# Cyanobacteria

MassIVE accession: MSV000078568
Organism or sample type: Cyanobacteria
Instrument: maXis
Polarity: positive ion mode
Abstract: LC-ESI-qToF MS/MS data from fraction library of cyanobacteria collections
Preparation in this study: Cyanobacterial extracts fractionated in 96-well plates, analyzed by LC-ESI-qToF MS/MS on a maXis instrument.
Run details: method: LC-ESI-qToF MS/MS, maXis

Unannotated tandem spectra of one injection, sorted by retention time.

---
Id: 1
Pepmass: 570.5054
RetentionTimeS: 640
peakList:
- [105.065, 1151]
- [118.973, 602]
- [226.952, 1151]
- [292.233, 589]
- [294.934, 629]
- [358.320, 602]
- [430.907, 1124]
- [498.912, 670]
- [502.943, 616]
- [525.015, 790]
- [537.377, 602]
- [568.173, 736]
- [568.320, 1044]
- [570.497, 10000]

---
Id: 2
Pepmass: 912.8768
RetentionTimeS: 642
peakList:
- [158.964, 333]
- [201.109, 333]
- [226.951, 1220]
- [231.149, 340]
- [265.961, 484]
- [362.093, 314]
- [492.381, 321]
- [494.565, 10000]
- [495.565, 3479]
- [496.572, 799]
- [497.569, 472]
- [849.597, 321]
- [909.630, 352]
- [910.572, 352]

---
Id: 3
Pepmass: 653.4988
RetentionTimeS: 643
peakList:
- [122.095, 677]
- [158.964, 1055]
- [159.975, 729]
- [226.952, 1016]
- [319.238, 677]
- [324.129, 898]
- [477.945, 664]
- [548.703, 690]
- [608.923, 729]
- [649.439, 755]
- [650.427, 716]
- [651.267, 964]
- [651.412, 1003]
- [653.495, 10000]

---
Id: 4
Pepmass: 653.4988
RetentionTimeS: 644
peakList:
- [158.961, 705]
- [186.087, 294]
- [226.951, 350]
- [228.961, 333]
- [383.289, 389]
- [430.930, 294]
- [524.432, 294]
- [633.887, 300]
- [650.414, 533]
- [650.469, 305]
- [650.558, 378]
- [651.480, 305]
- [651.557, 361]
- [653.498, 10000]

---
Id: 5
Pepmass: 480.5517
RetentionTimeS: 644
peakList:
- [127.149, 778]
- [150.008, 627]
- [184.891, 565]
- [269.307, 615]
- [272.084, 715]
- [323.362, 577]
- [361.302, 765]
- [385.099, 540]
- [441.297, 4768]
- [442.299, 1129]
- [448.757, 552]
- [477.467, 540]
- [478.328, 627]
- [480.549, 10000]

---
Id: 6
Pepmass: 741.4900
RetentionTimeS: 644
peakList:
- [226.950, 2408]
- [332.822, 960]
- [393.253, 915]
- [435.396, 869]
- [469.919, 900]
- [475.257, 869]
- [482.341, 915]
- [643.377, 1342]
- [645.389, 1113]
- [738.538, 915]
- [738.602, 991]
- [739.479, 1464]
- [739.572, 1677]
- [741.486, 10000]

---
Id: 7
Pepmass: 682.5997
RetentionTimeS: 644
peakList:
- [144.100, 1018]
- [226.953, 1996]
- [270.252, 1018]
- [317.222, 1222]
- [372.345, 998]
- [430.249, 1304]
- [441.940, 1161]
- [613.340, 1202]
- [615.466, 1161]
- [619.409, 1018]
- [624.531, 957]
- [667.604, 1853]
- [680.522, 1487]
- [682.596, 10000]

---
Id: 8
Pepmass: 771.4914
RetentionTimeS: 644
peakList:
- [158.965, 2468]
- [226.952, 4812]
- [349.206, 1377]
- [362.923, 1360]
- [363.940, 1449]
- [430.918, 2201]
- [498.905, 2522]
- [566.889, 2881]
- [634.869, 1342]
- [767.503, 1306]
- [767.619, 1431]
- [768.503, 3042]
- [769.507, 4651]
- [771.486, 10000]

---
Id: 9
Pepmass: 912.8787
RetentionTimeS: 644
peakList:
- [117.087, 611]
- [158.967, 958]
- [202.169, 600]
- [206.880, 558]
- [226.946, 863]
- [228.022, 558]
- [237.002, 621]
- [259.082, 579]
- [320.859, 526]
- [494.566, 10000]
- [495.571, 4399]
- [496.569, 1621]
- [666.444, 611]
- [704.611, 747]

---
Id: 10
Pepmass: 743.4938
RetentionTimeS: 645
peakList:
- [158.963, 726]
- [185.121, 565]
- [265.966, 875]
- [393.750, 598]
- [436.380, 608]
- [605.479, 544]
- [644.390, 662]
- [645.379, 875]
- [723.484, 555]
- [739.590, 640]
- [740.482, 651]
- [741.487, 8398]
- [741.881, 757]
- [743.490, 10000]

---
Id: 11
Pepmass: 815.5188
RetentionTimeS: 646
peakList:
- [162.117, 1044]
- [226.950, 1802]
- [261.222, 943]
- [381.257, 977]
- [435.266, 1010]
- [441.290, 1785]
- [472.898, 1549]
- [491.219, 993]
- [533.342, 926]
- [556.383, 1010]
- [811.972, 1077]
- [812.551, 1683]
- [813.618, 943]
- [815.513, 10000]

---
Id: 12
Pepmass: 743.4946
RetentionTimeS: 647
peakList:
- [122.092, 423]
- [226.945, 859]
- [265.961, 482]
- [401.937, 562]
- [430.913, 601]
- [537.906, 449]
- [643.390, 588]
- [645.381, 588]
- [681.733, 423]
- [740.486, 872]
- [740.605, 515]
- [740.804, 588]
- [741.490, 10000]
- [743.491, 8818]

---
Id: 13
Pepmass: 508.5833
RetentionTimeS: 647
peakList:
- [142.937, 367]
- [177.113, 547]
- [232.118, 367]
- [437.239, 427]
- [437.661, 352]
- [440.414, 375]
- [441.379, 337]
- [454.496, 345]
- [489.179, 345]
- [505.332, 465]
- [505.378, 442]
- [506.469, 817]
- [506.562, 420]
- [508.579, 10000]

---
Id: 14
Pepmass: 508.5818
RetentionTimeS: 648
peakList:
- [226.949, 345]
- [306.881, 285]
- [437.224, 345]
- [438.243, 322]
- [439.149, 276]
- [441.296, 842]
- [442.304, 479]
- [505.176, 313]
- [505.776, 276]
- [506.294, 401]
- [506.410, 295]
- [506.469, 571]
- [506.566, 276]
- [508.581, 10000]

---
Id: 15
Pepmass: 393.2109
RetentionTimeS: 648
peakList:
- [129.052, 884]
- [155.096, 762]
- [158.964, 901]
- [167.034, 797]
- [183.125, 780]
- [207.977, 780]
- [212.114, 659]
- [226.948, 1438]
- [269.215, 676]
- [307.695, 849]
- [338.740, 884]
- [350.723, 867]
- [391.188, 780]
- [393.208, 10000]

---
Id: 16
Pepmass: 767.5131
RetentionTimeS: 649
peakList:
- [122.097, 1152]
- [158.964, 2469]
- [226.950, 5615]
- [381.276, 1111]
- [430.914, 1235]
- [430.946, 1317]
- [498.894, 1543]
- [566.890, 1996]
- [634.876, 1152]
- [736.610, 1338]
- [765.445, 1420]
- [765.496, 1296]
- [765.539, 2510]
- [767.504, 10000]

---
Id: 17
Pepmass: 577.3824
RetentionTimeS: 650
peakList:
- [111.046, 3279]
- [125.017, 541]
- [158.973, 596]
- [194.998, 2583]
- [252.876, 574]
- [255.172, 585]
- [266.281, 574]
- [441.298, 762]
- [442.302, 673]
- [512.463, 596]
- [536.574, 1214]
- [570.908, 607]
- [575.383, 982]
- [577.378, 10000]

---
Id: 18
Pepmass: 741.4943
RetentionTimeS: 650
peakList:
- [224.030, 585]
- [226.945, 704]
- [227.124, 546]
- [387.312, 486]
- [475.252, 704]
- [515.314, 575]
- [643.380, 1012]
- [645.375, 714]
- [646.375, 585]
- [707.963, 546]
- [738.559, 655]
- [739.470, 625]
- [739.582, 496]
- [741.493, 10000]

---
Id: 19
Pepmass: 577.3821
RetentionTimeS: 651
peakList:
- [104.966, 589]
- [111.043, 1837]
- [137.004, 730]
- [195.000, 848]
- [226.957, 1036]
- [251.025, 778]
- [254.290, 612]
- [259.210, 577]
- [413.369, 624]
- [444.270, 718]
- [574.345, 1049]
- [575.369, 765]
- [575.419, 660]
- [577.381, 10000]

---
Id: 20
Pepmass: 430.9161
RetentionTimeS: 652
peakList:
- [63.023, 782]
- [149.022, 1395]
- [158.965, 1257]
- [226.950, 10000]
- [287.159, 690]
- [357.195, 675]
- [362.921, 721]
- [397.707, 706]
- [415.256, 1058]
- [428.222, 1334]
- [429.174, 1350]
- [429.210, 706]
- [429.243, 675]
- [429.319, 2009]

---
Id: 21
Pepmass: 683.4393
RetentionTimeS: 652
peakList:
- [122.099, 708]
- [130.090, 612]
- [159.973, 660]
- [189.028, 864]
- [226.952, 1405]
- [302.177, 612]
- [320.873, 768]
- [359.304, 708]
- [613.350, 1152]
- [614.345, 684]
- [666.596, 792]
- [680.457, 1129]
- [681.445, 960]
- [683.436, 10000]

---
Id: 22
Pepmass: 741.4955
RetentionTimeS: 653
peakList:
- [236.209, 387]
- [252.873, 427]
- [372.187, 374]
- [469.936, 361]
- [477.553, 381]
- [510.325, 374]
- [560.495, 460]
- [562.867, 361]
- [643.382, 670]
- [644.382, 748]
- [645.385, 1031]
- [646.401, 381]
- [739.646, 499]
- [741.492, 10000]

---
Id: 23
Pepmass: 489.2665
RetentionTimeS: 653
peakList:
- [226.953, 599]
- [431.224, 767]
- [433.243, 692]
- [446.236, 826]
- [461.266, 1914]
- [462.268, 1442]
- [463.274, 928]
- [474.245, 666]
- [486.418, 590]
- [486.508, 1619]
- [487.325, 995]
- [487.362, 624]
- [487.510, 978]
- [489.265, 10000]

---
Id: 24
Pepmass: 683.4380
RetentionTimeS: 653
peakList:
- [158.962, 777]
- [209.038, 638]
- [226.950, 1013]
- [294.941, 638]
- [340.229, 652]
- [361.328, 721]
- [410.258, 901]
- [417.245, 638]
- [432.278, 693]
- [495.552, 763]
- [597.368, 652]
- [613.336, 1193]
- [666.596, 887]
- [683.432, 10000]

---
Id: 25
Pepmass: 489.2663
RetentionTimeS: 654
peakList:
- [196.103, 884]
- [218.924, 1013]
- [289.091, 852]
- [384.103, 884]
- [419.215, 900]
- [432.228, 1013]
- [445.196, 948]
- [446.250, 1174]
- [460.225, 1832]
- [461.267, 2812]
- [486.505, 3972]
- [487.319, 1592]
- [487.499, 2717]
- [489.265, 10000]

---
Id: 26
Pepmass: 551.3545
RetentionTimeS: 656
peakList:
- [122.095, 1094]
- [161.087, 1094]
- [226.961, 1008]
- [283.317, 1094]
- [320.858, 987]
- [345.185, 966]
- [481.257, 987]
- [482.276, 1266]
- [548.399, 1030]
- [548.865, 1159]
- [549.344, 1631]
- [549.446, 1202]
- [549.486, 1416]
- [551.353, 10000]

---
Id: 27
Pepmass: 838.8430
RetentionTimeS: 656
peakList:
- [129.983, 2318]
- [226.950, 10000]
- [226.989, 1188]
- [227.196, 1169]
- [247.211, 1609]
- [362.923, 1992]
- [430.912, 1781]
- [494.567, 1322]
- [495.563, 1265]
- [566.899, 2089]
- [702.869, 1609]
- [703.851, 1360]
- [771.480, 1820]
- [835.497, 1149]

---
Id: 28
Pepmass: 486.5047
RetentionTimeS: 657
peakList:
- [213.045, 1021]
- [216.919, 1234]
- [231.080, 936]
- [313.059, 1255]
- [352.801, 1000]
- [395.213, 1149]
- [416.416, 1575]
- [442.312, 1553]
- [446.239, 1766]
- [483.318, 1021]
- [483.789, 958]
- [484.349, 1511]
- [484.488, 1426]
- [486.499, 10000]

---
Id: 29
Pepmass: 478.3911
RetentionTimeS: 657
peakList:
- [174.906, 5568]
- [207.135, 5115]
- [249.183, 5229]
- [256.266, 5568]
- [303.052, 5115]
- [307.182, 5115]
- [310.193, 8182]
- [441.291, 10000]
- [442.233, 6135]
- [443.267, 8071]
- [459.275, 8524]
- [472.288, 5115]
- [476.291, 5341]
- [476.486, 7500]

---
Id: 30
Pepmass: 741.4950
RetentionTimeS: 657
peakList:
- [200.956, 403]
- [226.951, 403]
- [469.919, 468]
- [475.259, 305]
- [605.910, 403]
- [643.382, 638]
- [645.380, 329]
- [737.513, 313]
- [738.488, 325]
- [738.586, 410]
- [739.491, 329]
- [739.566, 268]
- [739.618, 358]
- [741.489, 10000]

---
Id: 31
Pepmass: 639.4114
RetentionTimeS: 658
peakList:
- [101.057, 732]
- [175.108, 818]
- [265.962, 818]
- [318.292, 760]
- [333.289, 1047]
- [379.277, 717]
- [407.272, 703]
- [552.334, 688]
- [569.303, 703]
- [569.346, 1033]
- [570.489, 775]
- [618.695, 789]
- [636.412, 803]
- [639.405, 10000]

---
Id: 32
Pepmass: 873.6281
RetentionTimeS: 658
peakList:
- [129.988, 1682]
- [158.965, 1479]
- [226.952, 5269]
- [265.959, 1390]
- [320.854, 1458]
- [438.498, 10000]
- [439.504, 4260]
- [441.294, 6030]
- [442.296, 1436]
- [455.312, 7715]
- [494.564, 1726]
- [566.886, 3386]
- [702.843, 1570]
- [869.583, 1503]

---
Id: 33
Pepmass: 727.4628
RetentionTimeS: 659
peakList:
- [223.138, 844]
- [226.952, 1884]
- [227.957, 844]
- [252.873, 1169]
- [294.933, 876]
- [348.736, 1120]
- [420.296, 893]
- [473.305, 1006]
- [524.837, 1006]
- [525.284, 828]
- [584.374, 861]
- [685.447, 1039]
- [725.593, 925]
- [727.460, 10000]

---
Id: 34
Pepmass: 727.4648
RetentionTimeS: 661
peakList:
- [99.055, 752]
- [184.881, 535]
- [228.134, 569]
- [257.103, 638]
- [320.868, 775]
- [364.313, 535]
- [430.262, 592]
- [435.226, 592]
- [446.341, 604]
- [536.294, 615]
- [596.839, 604]
- [657.380, 968]
- [725.481, 865]
- [727.463, 10000]

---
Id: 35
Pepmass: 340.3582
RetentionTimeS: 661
peakList:
- [102.093, 802]
- [116.109, 1179]
- [175.096, 462]
- [191.088, 547]
- [200.202, 753]
- [232.080, 474]
- [279.235, 425]
- [300.198, 753]
- [338.343, 413]
- [340.357, 10000]

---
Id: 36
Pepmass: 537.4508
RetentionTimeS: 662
peakList:
- [108.084, 172]
- [226.953, 276]
- [258.106, 172]
- [265.960, 380]
- [284.287, 273]
- [336.931, 267]
- [457.301, 190]
- [469.315, 211]
- [534.386, 208]
- [534.502, 270]
- [535.271, 1059]
- [535.326, 810]
- [535.469, 323]
- [537.449, 10000]

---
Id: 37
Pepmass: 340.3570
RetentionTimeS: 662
peakList:
- [116.114, 827]
- [184.891, 646]
- [200.193, 541]
- [206.989, 887]
- [228.240, 737]
- [270.275, 646]
- [284.306, 541]
- [323.169, 1233]
- [338.345, 646]
- [340.356, 10000]

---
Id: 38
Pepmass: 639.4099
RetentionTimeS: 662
peakList:
- [95.086, 751]
- [158.163, 781]
- [165.083, 841]
- [202.172, 796]
- [283.263, 1771]
- [372.230, 766]
- [409.285, 766]
- [551.256, 886]
- [554.363, 781]
- [569.306, 766]
- [606.392, 766]
- [635.457, 796]
- [637.377, 916]
- [639.407, 10000]

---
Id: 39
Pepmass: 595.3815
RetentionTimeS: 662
peakList:
- [145.924, 886]
- [149.137, 971]
- [155.067, 869]
- [226.951, 1107]
- [249.246, 988]
- [252.877, 1176]
- [349.183, 971]
- [362.919, 1227]
- [457.325, 920]
- [525.291, 1959]
- [550.756, 869]
- [592.376, 1057]
- [592.451, 1022]
- [595.378, 10000]

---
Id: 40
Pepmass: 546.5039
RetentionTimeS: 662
peakList:
- [105.071, 997]
- [116.054, 693]
- [195.001, 650]
- [276.144, 766]
- [355.252, 809]
- [448.353, 679]
- [473.228, 751]
- [485.292, 679]
- [502.512, 737]
- [510.344, 693]
- [544.456, 838]
- [544.488, 1069]
- [544.527, 809]
- [546.500, 10000]

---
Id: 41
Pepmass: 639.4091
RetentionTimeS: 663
peakList:
- [145.070, 594]
- [158.960, 630]
- [226.951, 1296]
- [230.116, 583]
- [330.734, 559]
- [372.233, 1022]
- [508.929, 535]
- [521.576, 547]
- [569.319, 1130]
- [570.296, 535]
- [609.832, 571]
- [636.385, 666]
- [637.194, 547]
- [639.404, 10000]

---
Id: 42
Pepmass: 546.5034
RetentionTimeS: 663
peakList:
- [175.952, 820]
- [240.267, 856]
- [295.745, 856]
- [481.265, 2335]
- [482.251, 1034]
- [501.159, 784]
- [502.283, 784]
- [515.306, 909]
- [524.856, 838]
- [543.396, 1069]
- [544.426, 945]
- [544.475, 1409]
- [544.517, 1337]
- [546.500, 10000]

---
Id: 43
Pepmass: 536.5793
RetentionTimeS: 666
peakList:
- [129.987, 948]
- [176.092, 990]
- [239.084, 948]
- [266.967, 1382]
- [272.199, 928]
- [307.224, 948]
- [445.231, 1031]
- [453.789, 1155]
- [493.552, 1588]
- [494.555, 1113]
- [533.329, 1361]
- [533.572, 1010]
- [534.501, 3257]
- [536.578, 10000]

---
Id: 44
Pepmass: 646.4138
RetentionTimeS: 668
peakList:
- [184.172, 679]
- [372.231, 463]
- [390.246, 2008]
- [391.246, 649]
- [447.214, 510]
- [461.236, 1335]
- [462.237, 1289]
- [475.247, 1683]
- [517.262, 656]
- [618.416, 1011]
- [634.695, 517]
- [644.462, 540]
- [644.508, 564]
- [646.410, 10000]

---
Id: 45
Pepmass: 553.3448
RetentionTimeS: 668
peakList:
- [122.093, 875]
- [272.101, 780]
- [303.146, 807]
- [441.211, 1300]
- [497.277, 10000]
- [498.283, 1957]
- [499.285, 2271]
- [550.530, 944]
- [550.614, 1259]
- [551.289, 821]
- [551.352, 8237]
- [551.535, 1094]
- [551.637, 1108]
- [551.838, 1655]

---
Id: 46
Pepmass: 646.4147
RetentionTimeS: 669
peakList:
- [372.237, 600]
- [373.237, 319]
- [390.247, 4021]
- [391.250, 1654]
- [392.246, 992]
- [461.232, 349]
- [462.242, 366]
- [475.251, 730]
- [476.253, 325]
- [517.258, 520]
- [618.412, 387]
- [643.373, 334]
- [644.497, 422]
- [646.414, 10000]

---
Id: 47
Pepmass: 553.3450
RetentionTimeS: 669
peakList:
- [201.065, 801]
- [253.057, 801]
- [426.227, 816]
- [427.213, 927]
- [441.211, 1727]
- [470.384, 832]
- [497.278, 10000]
- [498.278, 4724]
- [499.285, 1947]
- [514.301, 816]
- [535.360, 1005]
- [550.628, 1993]
- [551.357, 6172]
- [551.602, 911]

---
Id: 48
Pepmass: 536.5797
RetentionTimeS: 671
peakList:
- [226.951, 1853]
- [265.963, 3364]
- [284.290, 2036]
- [307.057, 1144]
- [337.311, 1121]
- [407.093, 1167]
- [453.787, 1121]
- [486.289, 1282]
- [507.263, 1282]
- [534.296, 1305]
- [534.445, 1259]
- [534.495, 3020]
- [534.836, 1259]
- [536.581, 10000]

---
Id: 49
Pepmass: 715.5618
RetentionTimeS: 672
peakList:
- [226.947, 1490]
- [243.936, 945]
- [271.084, 1127]
- [366.934, 1073]
- [490.325, 1018]
- [521.341, 1036]
- [602.516, 1273]
- [712.435, 1437]
- [712.520, 1637]
- [713.382, 2382]
- [713.448, 1637]
- [713.512, 1727]
- [713.558, 1000]
- [715.559, 10000]

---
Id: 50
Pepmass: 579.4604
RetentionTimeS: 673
peakList:
- [106.951, 1057]
- [158.963, 1868]
- [194.997, 2396]
- [298.283, 1019]
- [340.997, 981]
- [441.299, 1830]
- [492.557, 1547]
- [536.573, 1830]
- [576.369, 1302]
- [576.419, 1265]
- [577.380, 10000]
- [577.485, 1207]
- [577.564, 2378]
- [579.457, 7451]

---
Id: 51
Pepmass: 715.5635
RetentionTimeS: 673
peakList:
- [226.949, 1268]
- [390.238, 565]
- [474.385, 509]
- [535.256, 502]
- [684.427, 516]
- [711.423, 815]
- [712.437, 1101]
- [712.582, 773]
- [713.220, 529]
- [713.445, 927]
- [713.513, 975]
- [713.570, 1150]
- [713.624, 711]
- [715.557, 10000]

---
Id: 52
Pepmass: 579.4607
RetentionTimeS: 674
peakList:
- [91.924, 1113]
- [111.043, 1838]
- [186.127, 919]
- [194.997, 1903]
- [295.330, 855]
- [441.328, 1081]
- [536.567, 1259]
- [537.578, 1016]
- [576.407, 855]
- [576.532, 1129]
- [577.380, 10000]
- [577.480, 3274]
- [577.573, 2194]
- [579.459, 4419]

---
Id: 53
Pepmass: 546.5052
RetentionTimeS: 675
peakList:
- [194.998, 294]
- [226.953, 410]
- [278.254, 346]
- [311.140, 311]
- [436.767, 288]
- [442.429, 358]
- [476.406, 288]
- [481.258, 1592]
- [529.373, 363]
- [543.307, 484]
- [544.428, 415]
- [544.471, 398]
- [544.545, 484]
- [546.501, 10000]

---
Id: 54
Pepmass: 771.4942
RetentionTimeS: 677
peakList:
- [158.962, 2046]
- [226.950, 5542]
- [265.958, 840]
- [362.925, 886]
- [430.914, 2825]
- [498.897, 3176]
- [498.965, 825]
- [634.876, 1008]
- [687.514, 1375]
- [715.523, 809]
- [768.493, 1145]
- [769.526, 1328]
- [769.625, 1466]
- [771.485, 10000]

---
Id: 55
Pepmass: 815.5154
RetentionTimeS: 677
peakList:
- [171.138, 759]
- [226.952, 1606]
- [446.284, 817]
- [540.239, 745]
- [598.407, 745]
- [600.561, 861]
- [780.761, 759]
- [794.513, 1022]
- [811.432, 1007]
- [812.537, 876]
- [812.583, 1445]
- [813.455, 847]
- [813.515, 1066]
- [815.508, 10000]

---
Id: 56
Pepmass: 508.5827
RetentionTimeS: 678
peakList:
- [138.974, 777]
- [227.949, 1158]
- [282.319, 689]
- [302.216, 704]
- [303.182, 718]
- [346.801, 660]
- [370.797, 704]
- [437.223, 968]
- [442.290, 733]
- [442.446, 748]
- [469.325, 1041]
- [505.281, 748]
- [506.565, 836]
- [508.579, 10000]

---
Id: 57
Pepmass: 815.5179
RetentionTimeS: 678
peakList:
- [158.961, 1221]
- [226.950, 1181]
- [228.957, 906]
- [268.966, 1004]
- [285.053, 925]
- [337.722, 1102]
- [363.214, 1063]
- [447.925, 984]
- [501.607, 1004]
- [591.383, 964]
- [607.423, 1043]
- [702.855, 1437]
- [813.536, 925]
- [815.509, 10000]

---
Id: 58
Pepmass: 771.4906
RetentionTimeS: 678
peakList:
- [226.949, 3618]
- [265.955, 895]
- [362.926, 2036]
- [430.908, 1556]
- [498.895, 1129]
- [566.891, 908]
- [634.866, 1219]
- [687.508, 869]
- [736.598, 921]
- [769.511, 1595]
- [769.639, 1595]
- [769.767, 1271]
- [769.872, 921]
- [771.483, 10000]

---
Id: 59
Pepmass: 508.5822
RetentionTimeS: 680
peakList:
- [158.969, 432]
- [189.164, 469]
- [268.177, 460]
- [270.311, 638]
- [437.235, 807]
- [440.241, 450]
- [441.279, 657]
- [442.426, 807]
- [469.326, 788]
- [479.297, 619]
- [501.282, 554]
- [505.292, 816]
- [506.556, 591]
- [508.576, 10000]

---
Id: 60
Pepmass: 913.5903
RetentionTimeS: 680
peakList:
- [226.951, 1003]
- [265.962, 773]
- [469.340, 784]
- [470.343, 710]
- [494.561, 5874]
- [495.566, 2561]
- [496.565, 1035]
- [631.327, 1411]
- [659.354, 815]
- [712.916, 836]
- [752.515, 710]
- [783.420, 888]
- [909.591, 731]
- [913.583, 10000]

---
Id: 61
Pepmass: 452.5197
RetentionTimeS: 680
peakList:
- [184.888, 734]
- [228.271, 551]
- [242.281, 657]
- [281.129, 596]
- [319.120, 688]
- [393.208, 428]
- [413.269, 657]
- [413.354, 703]
- [449.303, 551]
- [450.342, 596]
- [450.371, 673]
- [450.401, 627]
- [452.515, 10000]

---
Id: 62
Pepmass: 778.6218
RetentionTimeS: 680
peakList:
- [216.923, 2035]
- [236.147, 1685]
- [336.914, 1313]
- [494.560, 1707]
- [514.369, 3501]
- [555.211, 1816]
- [555.242, 1313]
- [708.438, 1378]
- [763.620, 1576]
- [774.867, 3567]
- [775.549, 1334]
- [775.877, 1707]
- [776.575, 2253]
- [778.616, 10000]

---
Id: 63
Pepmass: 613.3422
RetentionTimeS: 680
peakList:
- [144.937, 1160]
- [221.081, 2051]
- [239.093, 1141]
- [301.058, 1644]
- [311.282, 986]
- [355.066, 1935]
- [371.100, 1025]
- [419.320, 1141]
- [528.503, 986]
- [529.235, 967]
- [610.301, 948]
- [610.365, 1605]
- [610.643, 1141]
- [613.335, 10000]

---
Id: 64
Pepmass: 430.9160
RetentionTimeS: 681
peakList:
- [158.964, 3159]
- [159.962, 757]
- [165.087, 771]
- [226.951, 10000]
- [226.991, 861]
- [227.955, 1098]
- [285.051, 727]
- [289.226, 771]
- [296.992, 698]
- [331.276, 698]
- [382.416, 786]
- [428.224, 801]
- [429.318, 2566]
- [429.374, 1661]

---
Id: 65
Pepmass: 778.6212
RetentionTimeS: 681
peakList:
- [162.104, 1080]
- [236.147, 2593]
- [441.333, 1274]
- [500.395, 2369]
- [514.379, 1245]
- [527.185, 975]
- [555.225, 1709]
- [688.527, 1080]
- [762.617, 1229]
- [774.585, 1619]
- [774.866, 2773]
- [775.579, 1709]
- [775.880, 1140]
- [778.614, 10000]

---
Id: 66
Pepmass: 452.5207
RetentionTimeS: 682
peakList:
- [105.078, 1091]
- [123.144, 688]
- [134.936, 912]
- [213.191, 643]
- [214.255, 762]
- [287.064, 628]
- [340.960, 628]
- [360.837, 732]
- [385.184, 867]
- [449.350, 1479]
- [450.208, 628]
- [450.238, 867]
- [450.365, 1420]
- [452.518, 10000]

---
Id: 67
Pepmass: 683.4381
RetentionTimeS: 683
peakList:
- [158.968, 570]
- [214.151, 560]
- [447.903, 947]
- [504.463, 603]
- [605.281, 592]
- [613.336, 635]
- [614.342, 764]
- [680.289, 614]
- [680.541, 1141]
- [681.367, 721]
- [681.416, 1130]
- [681.455, 1238]
- [681.558, 624]
- [683.435, 10000]

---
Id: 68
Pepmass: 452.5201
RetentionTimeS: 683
peakList:
- [166.156, 844]
- [215.087, 894]
- [226.247, 762]
- [228.266, 960]
- [257.301, 695]
- [310.797, 712]
- [336.909, 646]
- [397.168, 762]
- [413.263, 1126]
- [449.363, 2119]
- [450.299, 1060]
- [450.359, 1109]
- [450.472, 844]
- [452.519, 10000]

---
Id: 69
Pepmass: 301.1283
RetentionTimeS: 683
peakList:
- [184.891, 386]
- [255.056, 612]
- [283.184, 789]
- [299.116, 741]
- [299.144, 660]
- [299.182, 709]
- [299.209, 660]
- [301.127, 10000]

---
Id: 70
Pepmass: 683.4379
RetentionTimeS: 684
peakList:
- [147.066, 663]
- [161.130, 663]
- [223.055, 703]
- [266.149, 676]
- [281.047, 676]
- [299.939, 663]
- [402.972, 663]
- [579.607, 769]
- [600.462, 663]
- [613.349, 1326]
- [628.403, 676]
- [668.193, 663]
- [681.567, 809]
- [683.434, 10000]

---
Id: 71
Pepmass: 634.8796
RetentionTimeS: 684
peakList:
- [158.963, 3647]
- [192.105, 1759]
- [221.157, 1694]
- [226.950, 10000]
- [266.120, 1694]
- [283.262, 1694]
- [294.938, 2605]
- [362.927, 4529]
- [363.978, 1824]
- [430.916, 7427]
- [431.915, 2183]
- [498.896, 2216]
- [569.315, 2573]
- [632.513, 2019]

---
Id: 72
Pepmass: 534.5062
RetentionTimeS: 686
peakList:
- [129.988, 1000]
- [158.957, 1589]
- [265.966, 2839]
- [270.311, 1268]
- [317.200, 928]
- [451.797, 1000]
- [455.311, 947]
- [492.550, 928]
- [507.285, 1071]
- [515.260, 1018]
- [531.377, 2179]
- [532.362, 2876]
- [532.485, 1107]
- [534.503, 10000]

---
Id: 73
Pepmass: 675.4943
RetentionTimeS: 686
peakList:
- [133.985, 865]
- [145.081, 834]
- [163.124, 850]
- [226.949, 1487]
- [239.130, 804]
- [435.281, 1093]
- [436.271, 1047]
- [588.459, 2822]
- [589.459, 1077]
- [641.380, 820]
- [657.476, 1715]
- [673.478, 1002]
- [673.516, 956]
- [675.488, 10000]

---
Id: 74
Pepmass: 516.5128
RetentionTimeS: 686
peakList:
- [158.970, 1061]
- [209.891, 1100]
- [226.947, 1238]
- [242.943, 1238]
- [347.177, 943]
- [359.126, 943]
- [402.790, 1080]
- [441.302, 943]
- [451.176, 963]
- [470.400, 1022]
- [485.278, 1611]
- [513.525, 7485]
- [514.527, 3577]
- [516.510, 10000]

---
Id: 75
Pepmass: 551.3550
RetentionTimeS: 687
peakList:
- [188.076, 933]
- [189.165, 1025]
- [207.176, 894]
- [208.181, 1104]
- [225.186, 1104]
- [481.263, 1525]
- [482.260, 1104]
- [485.411, 1051]
- [547.506, 1025]
- [548.433, 959]
- [548.511, 1064]
- [549.517, 1919]
- [549.580, 999]
- [551.353, 10000]

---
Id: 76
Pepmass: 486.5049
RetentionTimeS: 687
peakList:
- [121.101, 718]
- [190.160, 674]
- [204.141, 644]
- [243.095, 614]
- [319.139, 808]
- [362.196, 629]
- [416.427, 1243]
- [417.424, 1093]
- [419.098, 659]
- [483.328, 614]
- [484.201, 614]
- [484.352, 659]
- [484.489, 853]
- [486.501, 10000]

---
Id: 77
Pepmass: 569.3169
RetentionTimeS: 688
peakList:
- [134.068, 1195]
- [158.964, 2034]
- [226.949, 5557]
- [265.960, 1090]
- [362.926, 5410]
- [379.205, 1237]
- [405.108, 1090]
- [430.908, 1257]
- [432.930, 1531]
- [475.301, 1090]
- [566.354, 1237]
- [567.311, 1719]
- [567.509, 1321]
- [569.316, 10000]

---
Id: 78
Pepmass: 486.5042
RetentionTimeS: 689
peakList:
- [284.834, 900]
- [305.156, 952]
- [325.363, 759]
- [349.193, 882]
- [409.498, 1041]
- [416.420, 1887]
- [417.441, 829]
- [433.137, 811]
- [438.446, 776]
- [456.333, 811]
- [483.270, 1482]
- [484.255, 1288]
- [484.480, 988]
- [486.504, 10000]

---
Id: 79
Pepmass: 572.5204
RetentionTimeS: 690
peakList:
- [105.001, 657]
- [122.011, 669]
- [149.134, 547]
- [195.001, 547]
- [294.282, 596]
- [301.177, 560]
- [334.137, 535]
- [441.330, 718]
- [465.217, 535]
- [529.269, 572]
- [557.361, 560]
- [569.313, 3906]
- [570.313, 2007]
- [572.517, 10000]

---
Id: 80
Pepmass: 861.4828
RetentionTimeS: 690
peakList:
- [226.951, 1825]
- [265.961, 1920]
- [357.224, 1350]
- [441.287, 1331]
- [494.564, 10000]
- [495.567, 4106]
- [496.574, 1388]
- [583.248, 1863]
- [605.237, 2546]
- [723.494, 2053]
- [724.496, 1616]
- [858.549, 1255]
- [859.533, 8384]
- [861.480, 9277]

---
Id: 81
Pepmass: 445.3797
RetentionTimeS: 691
peakList:
- [178.063, 897]
- [316.299, 1985]
- [317.305, 1240]
- [332.150, 1011]
- [333.326, 2385]
- [334.324, 1335]
- [361.321, 10000]
- [362.323, 4084]
- [363.329, 1432]
- [399.368, 935]
- [442.285, 1317]
- [443.301, 1565]
- [443.335, 2252]
- [445.378, 2654]

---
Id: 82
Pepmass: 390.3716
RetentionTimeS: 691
peakList:
- [149.024, 366]
- [177.105, 311]
- [184.888, 265]
- [252.869, 311]
- [290.985, 358]
- [331.174, 272]
- [343.290, 280]
- [371.223, 856]
- [388.229, 342]
- [388.263, 311]
- [388.391, 249]
- [388.731, 366]
- [390.369, 10000]

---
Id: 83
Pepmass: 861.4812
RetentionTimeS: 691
peakList:
- [441.294, 565]
- [494.564, 10000]
- [495.567, 4148]
- [496.575, 925]
- [511.258, 573]
- [511.286, 548]
- [583.251, 1588]
- [605.241, 835]
- [606.245, 974]
- [723.489, 581]
- [795.417, 663]
- [859.534, 4729]
- [859.663, 556]
- [861.472, 3904]

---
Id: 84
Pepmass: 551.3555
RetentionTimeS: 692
peakList:
- [149.132, 805]
- [225.187, 1014]
- [226.192, 870]
- [239.138, 837]
- [242.198, 1047]
- [255.286, 901]
- [371.987, 901]
- [482.260, 1401]
- [484.274, 1240]
- [488.303, 999]
- [509.540, 805]
- [548.510, 2656]
- [549.513, 4443]
- [551.352, 10000]

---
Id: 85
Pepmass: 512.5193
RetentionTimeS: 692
peakList:
- [145.098, 945]
- [173.083, 2052]
- [226.255, 966]
- [254.282, 945]
- [289.094, 986]
- [347.097, 1066]
- [442.434, 1469]
- [443.417, 1006]
- [469.338, 986]
- [508.617, 1046]
- [509.584, 3562]
- [510.417, 1006]
- [510.561, 2898]
- [512.516, 10000]

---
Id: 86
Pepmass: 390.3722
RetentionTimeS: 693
peakList:
- [202.084, 626]
- [218.915, 580]
- [258.080, 992]
- [309.187, 794]
- [316.215, 687]
- [319.227, 657]
- [320.851, 703]
- [331.168, 641]
- [335.000, 595]
- [371.229, 672]
- [388.186, 1130]
- [388.339, 611]
- [388.397, 611]
- [390.370, 10000]

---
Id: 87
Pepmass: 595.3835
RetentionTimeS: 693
peakList:
- [158.963, 695]
- [265.211, 738]
- [311.185, 883]
- [314.279, 738]
- [315.172, 955]
- [525.288, 1621]
- [527.311, 781]
- [547.267, 1418]
- [592.534, 854]
- [592.876, 738]
- [593.391, 1129]
- [593.473, 1013]
- [593.518, 955]
- [595.379, 10000]

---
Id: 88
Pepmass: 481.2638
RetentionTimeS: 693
peakList:
- [97.117, 497]
- [176.991, 597]
- [183.066, 486]
- [228.265, 652]
- [246.114, 552]
- [254.150, 552]
- [284.302, 552]
- [310.112, 541]
- [345.018, 519]
- [441.298, 1846]
- [442.294, 906]
- [463.518, 619]
- [477.275, 685]
- [481.261, 10000]

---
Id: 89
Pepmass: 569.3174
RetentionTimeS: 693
peakList:
- [158.963, 2032]
- [173.089, 873]
- [177.147, 668]
- [224.108, 709]
- [226.950, 2428]
- [234.066, 764]
- [287.163, 723]
- [362.927, 1555]
- [430.911, 791]
- [566.607, 1119]
- [567.296, 1365]
- [567.513, 873]
- [567.625, 1010]
- [569.314, 10000]

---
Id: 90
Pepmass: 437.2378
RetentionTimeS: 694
peakList:
- [130.156, 558]
- [214.253, 534]
- [259.114, 606]
- [349.194, 582]
- [377.235, 594]
- [394.401, 1567]
- [418.341, 582]
- [420.689, 641]
- [434.068, 534]
- [434.292, 546]
- [434.326, 546]
- [435.172, 760]
- [435.358, 594]
- [437.236, 10000]

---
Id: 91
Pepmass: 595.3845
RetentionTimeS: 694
peakList:
- [158.967, 934]
- [226.949, 1053]
- [315.178, 750]
- [325.137, 684]
- [388.857, 1210]
- [434.251, 684]
- [486.354, 698]
- [494.587, 724]
- [525.286, 2302]
- [526.288, 974]
- [528.254, 710]
- [593.327, 974]
- [593.554, 710]
- [595.381, 10000]
